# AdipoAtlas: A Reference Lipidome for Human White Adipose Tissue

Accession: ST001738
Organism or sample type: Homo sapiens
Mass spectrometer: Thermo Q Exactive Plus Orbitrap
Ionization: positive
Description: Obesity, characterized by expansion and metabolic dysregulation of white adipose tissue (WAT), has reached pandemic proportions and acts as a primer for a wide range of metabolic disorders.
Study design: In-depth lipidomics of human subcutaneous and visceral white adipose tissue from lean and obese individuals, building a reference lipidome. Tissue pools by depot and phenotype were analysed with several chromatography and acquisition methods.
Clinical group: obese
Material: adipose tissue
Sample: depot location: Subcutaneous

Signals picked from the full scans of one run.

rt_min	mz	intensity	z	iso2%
1.50	811.596	2.0e5	-	-
1.50	434.824	2.0e5	-	-
1.51	185.117	9.1e5	-	-
1.51	203.139	2.5e5	-	-
1.51	241.180	1.9e5	-	-
1.52	198.149	6.0e5	-	-
1.52	316.285	2.6e5	-	-
1.52	382.244	2.3e5	-	-
1.52	171.102	4.0e5	-	-
1.52	171.065	4.0e5	-	-
1.52	770.570	3.4e5	-	-
1.52	214.085	3.4e5	-	-
1.53	216.160	5.5e5	-	-
1.53	482.333	2.2e5	-	-
1.54	772.586	2.4e5	-	-
1.56	434.322	3.9e5	-	-
1.56	504.309	3.4e5	-	-
1.56	768.555	2.9e5	-	-
1.56	902.576	2.8e5	1	-
1.56	625.519	2.6e5	-	-
1.57	470.333	2.3e6	2	-
1.57	505.390	8.2e5	1	-
1.57	744.554	4.9e5	1	-
1.57	484.850	4.4e5	-	-
1.57	284.099	3.8e5	-	-
1.57	502.293	2.8e5	-	-
1.57	922.631	2.3e5	-	-
1.57	592.354	2.3e5	-	-
1.57	219.123	2.0e5	-	-
1.58	358.201	1.9e6	1	-
1.58	283.202	6.2e5	-	-
1.58	742.538	4.8e5	1	-
1.58	786.566	3.8e5	1	-
1.58	888.568	3.0e5	-	-
1.58	772.542	2.9e5	2	-
1.58	778.538	2.8e5	-	-
1.59	211.133	1.0e6	-	-
1.59	214.084	3.6e5	-	-
1.59	151.076	2.5e5	-	-
1.59	522.261	2.1e5	-	-
1.60	190.109	3.7e5	-	-
1.60	167.093	2.0e5	-	-
1.60	157.122	1.9e5	-	-
1.62	521.257	8.7e5	-	-
1.62	744.511	7.0e5	-	-
1.62	430.961	3.4e5	-	-
1.62	788.581	3.0e5	-	-
1.62	339.290	2.8e5	-	-
1.62	605.551	2.0e5	-	-
1.62	215.128	2.0e5	-	-
1.62	159.030	2.0e5	-	-
1.63	350.196	1.8e6	1	-
1.63	627.535	1.4e6	1	10
1.63	904.591	9.2e5	1	24
1.63	463.845	6.8e5	-	-
1.63	434.286	6.7e5	1	-
1.63	491.374	6.3e5	-	-
1.63	887.565	5.4e5	-	-
1.63	548.874	4.6e5	-	-
1.63	227.212	4.0e5	-	-
1.63	471.336	3.9e5	-	-
1.63	446.260	3.5e5	-	-
1.63	577.519	3.3e5	-	-
1.63	255.028	3.2e5	-	-
1.63	603.535	3.2e5	-	-
1.63	760.549	3.0e5	1	-
1.63	520.377	2.9e5	-	-
1.63	477.323	2.7e5	-	-
1.63	599.504	2.6e5	-	-
1.63	196.028	2.5e5	-	-
1.63	201.002	2.1e5	-	-
1.63	504.382	2.1e5	-	-
1.63	909.547	2.1e5	-	-
1.64	480.335	1.7e6	2	-
1.64	278.186	6.9e5	-	-
1.64	330.250	6.1e5	1	-
1.64	505.892	4.9e5	-	-
1.64	758.526	4.7e5	-	-
1.64	218.212	4.4e5	-	-
1.64	323.472	3.5e5	2	-
1.64	214.039	3.3e5	-	-
1.64	473.328	2.4e5	2	-
1.64	167.093	2.2e5	-	-
1.65	214.001	3.0e5	-	-
1.65	245.096	2.1e5	-	-
1.65	470.351	6.5e5	-	-
1.65	499.837	2.8e5	-	-
1.65	320.243	2.5e5	-	-
1.66	463.343	1.5e6	1	-
1.66	270.218	1.1e6	-	-
1.66	152.057	4.5e5	-	-
1.66	745.514	3.2e5	-	-
1.66	626.437	2.2e5	-	-
1.66	460.312	2.0e5	-	-
1.67	165.051	1.8e6	-	-
1.67	415.254	4.0e5	-	-
1.67	491.876	3.3e5	-	-
1.68	160.108	4.1e5	-	-
1.68	470.853	3.7e5	-	-
1.68	427.314	3.6e5	-	-
1.68	278.688	3.1e5	-	-
1.69	158.978	6.1e5	-	-
1.69	453.210	5.3e5	-	-
1.69	352.232	2.9e5	-	-
1.69	160.974	2.9e5	-	-
1.69	184.133	2.6e5	-	-
1.69	155.070	2.3e5	-	-
1.70	290.189	2.2e5	-	-
1.71	534.357	2.1e6	2	-
1.71	437.236	1.5e6	1	-
1.71	511.304	9.8e5	1	-
1.71	418.265	8.2e5	1	-
1.71	493.293	6.5e5	1	-
1.71	745.012	6.2e5	-	-
1.71	301.126	5.4e5	-	-
1.71	199.097	4.9e5	-	-
1.71	794.555	4.4e5	2	-
1.71	164.967	3.8e5	-	-
1.71	181.086	3.1e5	-	-
1.71	562.388	2.8e5	2	-
1.71	434.780	2.7e5	-	-
1.71	570.548	2.5e5	-	-
1.71	509.288	2.4e5	-	-
1.71	442.353	2.3e5	-	-
1.71	419.352	2.0e5	-	-
1.72	548.372	7.7e5	1	-
1.72	780.539	7.2e5	2	-
1.72	506.362	7.1e5	2	-
1.72	171.102	5.8e5	-	-
1.72	414.337	3.1e5	-	-
1.72	477.359	2.4e5	2	-
1.72	185.065	1.9e5	-	-
1.73	492.346	1.9e6	2	-
1.73	527.403	1.0e6	2	-
1.73	766.523	8.4e5	-	-
1.73	367.208	5.0e5	-	-
1.73	456.335	3.5e5	-	-
1.73	966.657	2.0e5	-	-
1.74	169.086	1.6e6	1	-
1.74	209.078	5.2e5	-	-
1.74	200.042	2.8e5	-	-
1.75	153.091	5.6e5	-	-
1.75	499.336	4.8e5	-	-
1.75	320.958	3.4e5	-	-
1.75	493.349	3.1e5	-	-
1.75	431.295	2.7e5	-	-
1.75	229.107	2.3e5	-	-
1.75	526.395	2.3e5	2	-
1.75	297.991	2.0e5	-	-
1.76	244.227	2.7e5	-	-
1.76	166.073	2.2e5	-	-
1.76	200.023	1.9e5	-	-
1.77	502.850	6.7e5	2	-
1.77	201.002	2.4e5	-	-
1.78	165.051	2.7e6	-	-
1.78	340.197	2.1e6	1	-
1.78	562.334	4.9e5	-	-
1.78	201.997	4.8e5	-	-
1.78	816.568	4.0e5	1	-
1.78	449.327	2.7e5	2	-
1.78	204.123	2.5e5	-	-
1.78	270.279	2.4e5	-	-
1.78	201.072	1.2e6	-	-
1.78	218.010	3.6e5	-	-
1.78	254.070	2.5e5	-	-
1.78	272.043	1.9e5	-	-
1.79	157.086	2.3e6	1	-
1.79	176.023	1.3e6	-	-
1.79	217.050	8.6e5	-	-
1.79	197.079	7.6e5	-	-
1.79	648.450	2.9e5	-	-
1.79	179.107	2.6e5	-	-
1.79	217.107	2.5e5	-	-
1.79	252.678	2.3e5	-	-
1.80	834.682	2.0e6	1	17
1.80	839.637	6.2e5	1	-
1.80	570.385	4.6e5	-	-
1.80	321.243	4.3e5	-	-
1.80	817.070	4.1e5	2	-
1.80	338.622	4.1e5	-	-
1.80	293.211	3.5e5	-	-
1.80	767.527	3.4e5	-	-
1.80	265.180	2.9e5	-	-
1.80	323.723	2.8e5	-	-
1.80	547.305	2.8e5	-	-
1.80	830.582	2.7e5	-	-
1.80	506.316	2.1e5	-	-
1.80	852.595	2.0e5	2	-
1.81	158.973	2.7e6	-	-
1.81	454.389	1.8e6	1	-
1.81	502.348	1.4e6	-	-
1.81	485.356	1.1e6	2	-
1.81	565.284	1.1e6	1	-
1.81	767.025	8.3e5	-	-
1.81	165.091	8.0e5	-	-
1.81	513.388	7.8e5	2	-
1.81	391.321	7.3e5	1	-
1.81	521.349	7.2e5	1	-
1.81	171.102	7.1e5	-	-
1.81	447.287	6.4e5	1	-
1.81	708.614	6.3e5	1	-
1.81	151.075	5.3e5	-	-
1.81	467.385	5.3e5	1	-
1.81	648.380	5.1e5	-	-
1.81	528.375	4.8e5	-	-
1.81	177.091	4.4e5	-	-
1.81	185.117	4.2e5	-	-
1.81	307.227	4.1e5	-	-
1.81	336.568	3.8e5	3	-
1.81	789.540	3.3e5	-	-
1.81	335.258	3.2e5	-	-
1.81	426.358	3.2e5	-	-
1.81	488.305	3.1e5	-	-
1.81	492.866	2.9e5	-	-
1.81	338.421	2.7e5	-	-
1.81	696.614	2.5e5	-	-
1.81	163.075	2.4e5	-	-
1.81	576.342	2.2e5	-	-
1.81	694.598	2.1e5	-	-
1.81	191.107	2.0e5	-	-
1.81	162.005	2.0e5	-	-
1.81	202.073	1.9e5	-	-
1.81	581.258	1.9e5	-	-
1.82	802.552	7.6e5	2	-
1.82	166.052	4.5e5	-	-
1.82	1109.776	4.1e5	-	-
1.82	362.241	4.1e5	-	-
1.82	204.994	3.8e5	-	-
1.82	408.319	3.4e5	-	-
1.82	648.952	3.1e5	-	-
1.82	422.775	3.0e5	2	-
1.82	279.196	2.8e5	-	-
1.82	251.164	2.8e5	-	-
1.82	205.122	2.7e5	-	-
1.82	340.285	2.4e5	-	-
1.82	423.026	2.3e5	-	-
1.82	240.028	2.0e5	-	-
1.82	356.352	1.9e5	-	-
1.83	160.970	3.0e5	-	-
1.83	557.879	2.3e5	-	-
1.83	315.964	2.3e5	-	-
1.84	214.095	2.6e5	-	-
1.84	249.117	2.2e5	-	-
1.85	407.316	1.1e6	-	-
1.85	492.364	5.0e5	-	-
1.85	167.049	4.4e5	-	-
1.85	528.876	2.6e5	-	-
1.86	481.262	1.3e6	1	-
1.86	556.871	7.7e5	-	-
1.86	341.263	5.6e5	-	-
1.86	185.117	4.8e5	-	-
1.86	1134.788	4.8e5	-	-
1.86	490.286	3.9e5	-	-
1.86	584.401	2.6e5	2	-
1.86	459.280	2.5e5	-	-
1.86	160.061	2.4e5	-	-
1.87	788.537	7.8e5	2	-
1.87	360.150	7.1e5	1	-
1.87	1108.772	5.2e5	-	-
1.87	358.368	4.7e5	1	-
1.87	420.332	4.3e5	-	-
1.87	535.364	3.7e5	2	-
1.87	570.887	3.7e5	-	-
1.87	263.037	3.3e5	-	-
1.87	245.027	3.0e5	-	-
1.87	1106.757	2.5e5	1	-
1.88	497.236	3.8e5	-	-
1.88	159.016	3.3e5	-	-
1.88	499.372	2.3e5	-	-
1.89	158.027	2.5e6	-	-
1.89	468.971	4.3e5	3	-
1.89	352.231	3.5e5	-	-
1.89	214.095	2.9e5	-	-
1.89	214.085	2.9e5	-	-
1.90	163.098	9.3e5	-	-
1.90	235.119	5.7e5	-	-
1.90	188.128	5.2e5	-	-
1.90	217.089	3.2e5	-	-
1.91	170.118	1.3e6	1	-
1.91	330.337	7.6e5	1	-
1.91	185.117	6.2e5	-	-
1.91	549.918	6.0e5	2	-
1.91	521.850	4.6e5	-	-
1.91	403.284	4.1e5	-	-
1.91	351.980	4.1e5	2	-
1.91	839.083	4.0e5	-	-
1.91	185.059	3.1e5	-	-
1.91	1135.792	2.8e5	-	-
1.91	281.786	2.4e5	-	-
1.91	210.110	2.3e5	-	-
1.91	469.640	2.2e5	-	-
1.91	478.348	2.2e5	-	-
1.91	385.317	2.1e5	-	-
1.91	179.093	2.0e5	-	-
1.91	839.584	1.9e5	-	-
1.93	514.359	1.2e6	2	-
1.93	300.279	6.7e5	-	-
1.93	171.102	6.5e5	-	-
1.93	170.027	2.4e5	-	-
1.94	340.260	2.5e6	-	-
1.94	328.321	8.9e5	1	-
1.94	462.291	7.2e5	1	-
1.94	185.117	6.3e5	1	-
1.94	392.301	6.0e5	1	-
1.94	215.139	4.7e5	-	-
1.94	316.321	3.4e5	-	-
1.94	159.102	3.2e5	-	-
1.94	548.409	2.2e5	-	-
1.94	353.191	1.9e5	-	-
1.95	556.370	1.3e6	1	-
1.95	314.305	9.7e5	1	-
1.95	524.362	9.7e5	2	-
1.95	1024.679	6.6e5	1	-
1.95	507.369	6.1e5	-	-
1.95	284.286	5.6e5	-	-
1.95	228.069	5.3e5	-	-
1.95	825.067	4.8e5	-	-
1.95	300.276	3.8e5	-	-
1.95	172.133	3.7e5	-	-
1.95	326.306	3.7e5	-	-
1.95	252.268	3.2e5	-	-
1.95	214.161	3.1e5	-	-
1.95	1136.802	2.8e5	-	-
1.95	308.044	2.8e5	-	-
1.96	535.902	4.1e5	2	-
1.97	543.864	5.1e5	-	-
1.97	322.272	4.6e5	1	-
1.97	811.553	3.2e5	-	-
1.97	296.295	2.3e5	-	-
1.97	165.051	2.1e6	-	-
1.97	264.232	1.3e6	1	-
1.97	549.416	1.0e6	-	-
1.97	302.305	7.5e5	1	-
1.97	610.313	4.5e5	-	-
1.97	411.234	4.1e5	-	-
1.97	507.871	3.4e5	-	-
1.97	416.231	2.8e5	-	-
1.98	824.565	4.9e5	-	-
1.98	286.265	3.9e5	-	-
1.98	265.253	2.1e5	-	-
1.98	238.253	2.1e5	-	-
1.98	323.473	1.9e5	-	-
1.99	557.879	2.6e5	-	-
2.00	543.362	8.0e5	-	-
2.00	535.401	6.2e5	-	-
2.01	364.269	1.4e6	1	-
2.01	284.259	7.5e5	-	-
2.01	227.201	4.8e5	-	-
2.01	281.437	3.0e5	-	-
2.01	592.900	2.1e5	2	-
2.01	313.141	1.9e5	-	-
2.01	184.003	1.9e5	-	-
2.01	300.307	1.9e5	-	-
2.02	163.098	1.5e6	-	-
2.02	374.579	6.0e5	3	-
2.02	347.243	5.1e5	1	-
2.02	561.364	4.0e5	2	-
2.02	280.264	3.6e5	-	-
2.02	252.269	3.5e5	-	-
2.02	369.225	3.4e5	-	-
2.02	206.140	2.7e5	-	-
2.02	167.093	2.6e5	-	-
2.02	213.078	2.5e5	-	-
2.03	609.310	1.1e6	-	-
2.03	300.282	8.2e5	-	-
2.03	810.550	6.5e5	2	-
2.03	165.114	6.3e5	-	-
2.03	281.185	3.8e5	-	-
2.03	838.581	3.4e5	-	-
2.03	670.463	2.6e5	-	-
2.04	165.051	2.1e6	-	-
2.04	289.293	1.9e6	-	-
2.04	251.135	1.5e6	-	-
2.04	286.266	5.9e5	-	-
2.04	155.047	3.3e5	-	-
2.04	514.377	3.3e5	2	-
2.04	692.407	3.0e5	-	-
2.04	308.256	2.5e5	-	-
2.04	185.081	1.9e5	-	-
2.04	171.102	2.3e6	1	-
2.04	191.103	1.3e6	-	-
2.04	273.117	4.5e5	-	-
2.04	592.398	2.7e5	-	-
2.04	302.681	2.2e5	-	-
2.04	355.722	2.1e5	-	-
2.05	211.110	6.2e5	-	-
2.05	179.093	2.9e5	-	-
2.05	825.569	2.8e5	-	-
2.05	214.095	2.6e5	-	-
2.05	198.076	2.4e5	-	-
2.06	860.594	2.3e5	-	-
2.06	254.248	2.2e5	-	-
2.06	670.965	2.1e5	-	-
2.06	625.284	2.0e5	-	-
2.06	252.678	1.9e5	-	-
2.07	230.102	3.0e5	-	-
2.08	249.226	1.2e6	-	-
2.08	272.259	5.9e5	-	-
2.08	541.263	3.7e5	-	-
2.08	211.094	3.5e5	-	-
